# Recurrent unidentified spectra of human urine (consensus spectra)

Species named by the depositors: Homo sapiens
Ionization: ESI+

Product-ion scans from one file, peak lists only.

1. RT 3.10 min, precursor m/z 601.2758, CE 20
60.0386  2%
61.9044  1%
129.1025  8%
145.1425  2%
165.8262  1%
178.2251  6%
183.0519  2%
187.0712  3%
199.2038  2%
205.0338  2%
259.1999  2%
276.3195  1%
419.0150  6%
421.0545  3%
437.0230  2%
437.0840  3%
443.0340  2%
443.2234  3%
451.6780  2%
475.7089  2%
508.2440  6%
513.3219  2%
564.3265  2%
587.2821  2%
592.2692  3%
592.7658  2%
601.2761  100%

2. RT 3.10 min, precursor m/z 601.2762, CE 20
104.9414  1%
129.1023  8%
147.0163  2%
178.0196  1%
185.0803  2%
256.9361  2%
290.8139  2%
339.1270  2%
403.0427  23%
419.0155  34%
419.0730  9%
420.0150  5%
421.0536  7%
437.0850  4%
437.1345  2%
481.9754  2%
483.2216  2%
508.2441  3%
592.2727  2%
592.7693  3%
601.2767  100%

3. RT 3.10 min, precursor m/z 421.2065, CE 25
70.0654  15%
86.0603  3%
129.1026  4%
167.0568  5%
189.0874  21%
211.0757  50%
229.0863  100%
247.0969  11%
255.0654  9%
273.0759  18%
372.6801  13%
377.1247  13%
395.1355  6%
421.2076  12%

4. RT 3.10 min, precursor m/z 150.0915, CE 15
150.0291  2%
150.0557  3%
150.0914  100%

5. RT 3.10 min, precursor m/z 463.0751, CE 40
92.0054  4%
152.0708  9%
208.0291  7%
220.9991  6%
226.0395  4%
239.0093  19%
257.0199  100%
263.2867  4%
275.0302  35%
275.9898  4%
278.0340  6%
286.1436  16%
287.1478  28%
299.8332  4%
304.9839  7%
321.0260  16%
333.0268  4%
333.3537  4%
339.0364  5%
346.0210  7%
351.0374  14%
364.0317  18%
369.0478  12%
382.0439  6%
390.0103  6%
403.0438  28%
416.0164  4%
421.0534  7%

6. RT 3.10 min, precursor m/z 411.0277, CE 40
124.0508  4%
149.0460  7%
183.0515  4%
237.0101  5%
246.9943  13%
255.0205  10%
264.0211  14%
265.0048  100%
278.0365  4%
281.0002  4%
288.0210  7%
289.0161  3%
290.0000  45%
290.0363  8%
342.0426  7%
344.0222  4%
367.0389  4%
385.0485  11%
391.0691  13%
409.0806  4%
411.0250  6%

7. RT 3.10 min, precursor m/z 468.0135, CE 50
179.9969  5%
198.0076  6%
198.9915  7%
206.0126  9%
222.0072  8%
224.0230  61%
240.0179  8%
242.0336  100%
257.0194  7%
260.0437  5%
275.0292  4%
303.9798  10%
321.9898  4%

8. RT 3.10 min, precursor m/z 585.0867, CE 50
218.0087  3%
257.0195  20%
275.0301  100%
339.0363  5%
364.0318  3%
369.0467  3%

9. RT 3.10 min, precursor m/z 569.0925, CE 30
92.1110  4%
168.0657  8%
178.2270  5%
183.0518  22%
205.0336  45%
257.0195  16%
275.0308  7%
347.0299  5%
352.0439  5%
353.0693  6%
362.0532  10%
364.0328  11%
387.0452  45%
387.0659  100%
392.0419  23%
395.1877  4%
403.0431  86%
404.0458  16%
405.0525  10%
405.0805  69%
407.0152  19%
421.0538  32%
430.0170  5%
509.8704  5%
543.1724  4%
551.1811  5%

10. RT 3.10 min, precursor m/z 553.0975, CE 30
167.0562  4%
205.0331  4%
241.0244  5%
257.0190  8%
275.0299  3%
335.0410  5%
344.0408  4%
348.0367  3%
362.0538  10%
371.0504  4%
371.0705  8%
387.0471  100%
389.0803  9%
405.0570  36%

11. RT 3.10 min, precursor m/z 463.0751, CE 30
152.0708  3%
257.0200  3%
275.0305  22%
299.0209  4%
339.0363  5%
351.0366  5%
364.0317  19%
369.0477  16%
378.0473  3%
382.0428  10%
403.0432  70%
421.0536  100%
422.0157  4%

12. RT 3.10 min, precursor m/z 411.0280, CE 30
124.0502  3%
183.0514  15%
233.0953  4%
235.1074  8%
246.9943  4%
255.0204  3%
264.0208  4%
265.0048  39%
288.0204  3%
290.0001  29%
326.0100  6%
341.0584  5%
342.0424  13%
344.0217  17%
352.0606  5%
360.0530  5%
367.0382  15%
369.0306  4%
385.0483  100%
391.0706  6%
393.0310  3%
393.0649  8%
403.0592  5%
409.0774  3%
411.0259  59%

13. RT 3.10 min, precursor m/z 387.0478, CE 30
124.0509  6%
205.0336  4%
218.0087  3%
229.1185  3%
241.0248  9%
257.0198  16%
259.0355  92%
273.0515  3%
275.0304  100%
305.0311  7%
323.0416  17%
335.0415  12%
348.0354  8%
353.0518  15%
353.0707  9%
361.0672  4%
362.0522  21%
366.0470  16%
371.0801  3%
380.0625  9%
387.0455  13%

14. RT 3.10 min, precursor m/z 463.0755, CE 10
152.0706  3%
403.0431  100%
421.0535  28%
422.0157  3%
463.0767  10%

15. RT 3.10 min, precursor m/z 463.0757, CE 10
152.0708  9%
281.0097  4%
403.0431  100%
421.0538  37%
422.0134  13%
463.0748  9%

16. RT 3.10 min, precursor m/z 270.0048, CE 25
190.0478  100%
193.0975  4%
195.0768  9%
227.0611  3%
252.1462  4%

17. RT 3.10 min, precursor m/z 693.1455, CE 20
208.0285  6%
226.0390  5%
250.0391  3%
278.0340  9%
304.0497  7%
306.0290  24%
324.0395  9%
330.0291  4%
348.0397  3%
366.0501  53%
384.0607  100%
517.1137  38%

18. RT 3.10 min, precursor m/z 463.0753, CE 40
129.1023  3%
239.0091  21%
257.0197  100%
275.0303  37%
321.0259  13%
333.0261  4%
339.0364  5%
346.0210  8%
351.0365  16%
364.0317  17%
369.0470  10%
390.0114  4%
403.0428  25%
421.0531  8%

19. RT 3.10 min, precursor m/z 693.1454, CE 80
56.9650  26%
84.9599  12%
98.9756  9%
110.9756  7%
116.9861  7%
126.9705  6%
128.9862  13%
134.0603  3%
144.9811  23%
146.9967  8%
162.9917  21%
167.0018  7%
185.0124  8%
190.0178  8%
208.0284  100%
210.0077  10%
226.0390  58%
228.0183  14%
246.0288  3%

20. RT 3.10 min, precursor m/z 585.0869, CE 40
183.0513  3%
220.9988  4%
239.0089  20%
257.0196  100%
275.0301  36%
303.0155  5%
321.0257  18%
333.0256  5%
339.0364  6%
346.0211  13%
351.0364  24%
364.0315  28%
369.0470  14%
382.0421  3%
390.0111  5%
403.0427  55%
421.0531  17%

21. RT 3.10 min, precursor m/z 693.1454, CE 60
56.9650  4%
98.9756  6%
110.9756  5%
116.9862  5%
126.9705  5%
128.9862  9%
144.9811  19%
146.9967  5%
162.9917  16%
208.0284  100%
226.0390  48%
236.0234  4%
250.0390  6%
278.0340  7%

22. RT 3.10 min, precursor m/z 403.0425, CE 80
56.9649  100%
74.9755  6%
113.9864  11%
116.0021  9%
131.9970  8%
134.0126  5%
156.0082  6%
174.0187  6%
199.9981  5%
202.0137  5%
218.0086  11%
257.0195  11%
275.0301  7%

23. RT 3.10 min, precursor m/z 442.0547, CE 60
114.0663  13%
134.0602  76%
196.0057  6%
205.9900  6%
224.0005  100%

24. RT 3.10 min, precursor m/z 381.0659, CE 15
176.0377  1%
183.0516  4%
199.0215  2%
199.0465  1%
205.0335  14%
205.1338  4%
363.0270  1%
381.0657  100%

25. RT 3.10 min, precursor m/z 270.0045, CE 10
190.0477  100%
195.0766  4%
270.0046  26%

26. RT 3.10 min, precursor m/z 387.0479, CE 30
124.0508  10%
199.9982  4%
205.0334  6%
223.0142  17%
229.1186  3%
239.0091  23%
241.0248  90%
257.0197  100%
259.0355  31%
275.0302  35%
287.0204  7%
305.0310  22%
317.0310  8%
323.0413  5%
330.0259  7%
335.0410  27%
335.0595  4%
344.0420  8%
348.0361  22%
353.0503  4%
353.0721  5%
361.0673  4%
362.0295  4%
362.0522  30%
366.0468  5%
374.0148  4%
380.0628  4%
387.0463  42%

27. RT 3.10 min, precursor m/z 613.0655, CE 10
437.0330  100%
533.1084  7%
613.0651  61%

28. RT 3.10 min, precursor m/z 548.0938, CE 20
152.0708  19%
204.0658  6%
208.0283  28%
221.0921  11%
224.0006  11%
226.0388  15%
230.1136  7%
236.0231  3%
250.0389  12%
262.0387  10%
278.0337  32%
286.0390  7%
290.0341  4%
292.0495  3%
296.0445  5%
304.0494  20%
306.0286  76%
324.0393  22%
330.0287  9%
345.1769  5%
348.0393  7%
366.0498  61%
372.0401  13%
372.0626  6%
382.0221  7%
384.0603  100%

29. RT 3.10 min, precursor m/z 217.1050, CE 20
112.0760  1%
217.1051  100%

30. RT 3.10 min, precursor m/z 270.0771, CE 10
137.0456  1%
193.0471  1%
207.9691  1%
225.9797  1%
251.2007  1%
252.9671  1%
270.0771  100%
